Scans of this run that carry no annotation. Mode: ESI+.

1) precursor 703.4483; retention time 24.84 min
669.453 100
669.954 80
670.457 34
670.957 10

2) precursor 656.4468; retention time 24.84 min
283.264 1
307.264 1
309.278 2
625.427 1
654.447 7
656.445 100

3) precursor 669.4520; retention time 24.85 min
307.263 1
309.278 2
666.956 1
669.453 100

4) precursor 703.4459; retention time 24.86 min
669.454 100
669.955 77
670.456 33
670.958 11

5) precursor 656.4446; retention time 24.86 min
283.263 1
307.264 1
309.278 1
625.428 1
653.948 1
654.449 5
656.446 100

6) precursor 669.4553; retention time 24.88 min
307.263 2
309.279 2
310.282 1
666.956 1
669.454 100

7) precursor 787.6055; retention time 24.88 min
665.450 1
665.951 2
669.453 10
669.955 6
670.459 2
787.604 100

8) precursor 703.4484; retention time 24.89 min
669.454 100
669.955 79
670.457 30
670.958 10

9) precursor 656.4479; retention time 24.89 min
653.945 1
654.449 6
656.445 100

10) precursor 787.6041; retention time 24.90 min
665.450 1
669.453 5
669.955 2
670.456 1
787.604 100

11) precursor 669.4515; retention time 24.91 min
307.263 1
309.278 2
310.283 1
669.453 100

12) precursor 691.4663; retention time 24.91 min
307.263 1
309.279 2
656.446 2
656.948 1
657.450 1
688.973 1
691.467 100

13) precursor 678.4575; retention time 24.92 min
309.280 2
647.442 10
647.943 6
676.463 24
678.460 100

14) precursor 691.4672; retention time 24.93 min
307.264 2
308.267 1
309.279 3
310.283 1
656.445 1
656.949 1
688.971 1
691.467 100

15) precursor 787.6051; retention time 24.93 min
669.453 2
669.958 1
687.467 1
787.604 100

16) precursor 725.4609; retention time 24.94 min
691.468 100
691.969 86
692.471 37
692.973 12

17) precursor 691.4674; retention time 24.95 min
307.263 2
309.279 3
310.282 1
688.970 1
691.467 100

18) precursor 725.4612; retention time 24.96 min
691.468 100
691.970 81
692.471 35
692.973 11

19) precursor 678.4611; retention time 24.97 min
283.262 1
309.280 1
647.440 2
676.461 7
678.459 100

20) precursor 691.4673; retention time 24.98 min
307.264 2
308.268 1
309.279 3
310.283 1
688.970 1
691.467 100

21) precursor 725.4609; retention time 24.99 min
691.467 100
691.969 83
692.470 36
692.972 11

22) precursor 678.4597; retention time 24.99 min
283.264 2
307.264 2
647.443 1
676.463 5
678.459 100

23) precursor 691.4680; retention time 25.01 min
307.263 2
308.267 1
309.279 3
310.282 1
688.968 1
691.466 100

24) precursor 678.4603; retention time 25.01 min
283.264 1
307.263 1
676.461 3
678.458 100

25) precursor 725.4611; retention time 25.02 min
691.467 100
691.968 79
692.470 36
692.971 11

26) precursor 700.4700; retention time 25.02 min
669.454 15
669.954 6
670.457 2
698.475 30
700.471 100

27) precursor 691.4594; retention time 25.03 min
307.263 2
308.266 1
309.279 3
310.282 1
688.970 1
691.466 100

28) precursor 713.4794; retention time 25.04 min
307.264 2
309.278 2
678.459 7
678.959 4
679.461 2
679.963 1
713.479 100

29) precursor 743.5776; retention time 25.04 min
678.458 4
678.959 3
687.461 2
691.466 24
691.968 20
692.469 7
692.970 3
713.479 10
713.981 4
743.577 100

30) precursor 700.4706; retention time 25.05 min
226.950 2
281.248 2
309.278 2
669.452 8
669.955 5
698.474 27
700.470 100

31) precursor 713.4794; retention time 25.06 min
307.263 2
308.267 1
309.278 3
310.282 1
678.458 1
678.960 1
713.480 100

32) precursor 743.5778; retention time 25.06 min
226.952 1
678.459 2
687.963 1
691.468 7
691.969 7
692.470 3
709.478 2
713.480 18
713.982 7
743.578 100

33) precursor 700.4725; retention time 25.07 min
226.952 2
669.453 5
669.954 3
698.475 20
700.472 100

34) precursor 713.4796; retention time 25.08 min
95.085 1
307.263 3
308.266 1
309.279 4
310.282 1
713.479 100

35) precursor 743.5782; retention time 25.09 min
265.963 1
691.467 3
691.970 4
709.478 3
709.978 3
710.481 2
713.480 32
713.982 11
743.578 100

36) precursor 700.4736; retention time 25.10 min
226.951 2
283.263 2
307.262 1
698.474 6
700.471 100

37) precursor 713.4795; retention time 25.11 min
307.263 3
308.267 1
309.279 4
310.282 1
713.480 100

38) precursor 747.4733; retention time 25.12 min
713.479 100
713.981 85
714.482 38
714.985 14
745.582 5

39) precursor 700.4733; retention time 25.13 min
283.262 3
307.263 2
669.456 1
698.473 3
700.471 100

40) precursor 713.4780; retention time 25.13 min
307.263 3
308.266 1
309.279 4
310.282 1
710.985 1
713.480 100

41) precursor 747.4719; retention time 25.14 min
713.480 100
713.982 83
714.484 41
714.985 12

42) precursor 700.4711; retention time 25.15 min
226.951 1
283.263 2
307.263 2
309.279 1
698.476 2
700.473 100

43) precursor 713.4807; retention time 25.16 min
307.263 3
308.267 1
309.279 4
310.282 1
710.984 1
713.480 100

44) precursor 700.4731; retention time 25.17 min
283.263 2
307.264 2
309.279 1
698.477 2
700.472 100

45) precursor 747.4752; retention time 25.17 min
713.480 100
713.982 85
714.484 34
714.986 12

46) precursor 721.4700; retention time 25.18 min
281.248 2
309.279 4
691.469 6
718.969 2
721.470 100

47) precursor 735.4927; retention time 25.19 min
307.264 3
309.278 3
665.457 2
700.472 8
700.974 8
701.476 3
735.493 100

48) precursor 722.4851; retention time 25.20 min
691.467 6
691.971 4
720.488 12
722.483 100

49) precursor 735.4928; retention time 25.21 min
81.070 1
307.262 2
309.278 3
310.282 1
665.455 1
700.471 2
700.975 1
701.476 1
735.493 100

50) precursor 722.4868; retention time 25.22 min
691.465 4
691.970 3
720.487 9
722.484 100

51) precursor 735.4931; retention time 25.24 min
307.263 3
308.266 1
309.279 3
310.281 1
735.493 100

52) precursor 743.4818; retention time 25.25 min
265.962 3
309.279 2
709.475 6
709.979 5
710.481 3
713.480 10
713.981 3
743.481 100

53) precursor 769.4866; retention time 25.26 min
735.493 100
735.995 79
736.498 36
736.998 13
737.499 4

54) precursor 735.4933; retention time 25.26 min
307.264 3
308.267 1
309.279 4
310.283 1
735.493 100

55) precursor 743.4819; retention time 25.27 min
265.963 3
307.263 1
309.277 2
709.479 2
709.980 2
713.482 5
743.482 100

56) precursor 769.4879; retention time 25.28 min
735.494 100
735.995 79
736.496 39
736.999 13

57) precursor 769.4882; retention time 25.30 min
735.494 100
735.996 90
736.496 41
736.999 15
737.498 4

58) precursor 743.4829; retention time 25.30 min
265.963 2
309.279 2
713.483 4
713.986 1
743.482 100

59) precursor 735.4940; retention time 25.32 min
307.264 3
308.267 1
309.279 4
310.282 1
733.001 1
735.494 100

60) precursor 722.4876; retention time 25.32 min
283.263 3
307.264 2
309.278 1
720.492 1
720.984 1
722.485 100

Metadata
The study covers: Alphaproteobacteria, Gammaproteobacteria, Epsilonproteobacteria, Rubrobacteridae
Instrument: maXis
Sample: material: bacterial cells; extract: acetone extract of biomass; method: C18 reversed phase, positive ESI, maXis QToF
Data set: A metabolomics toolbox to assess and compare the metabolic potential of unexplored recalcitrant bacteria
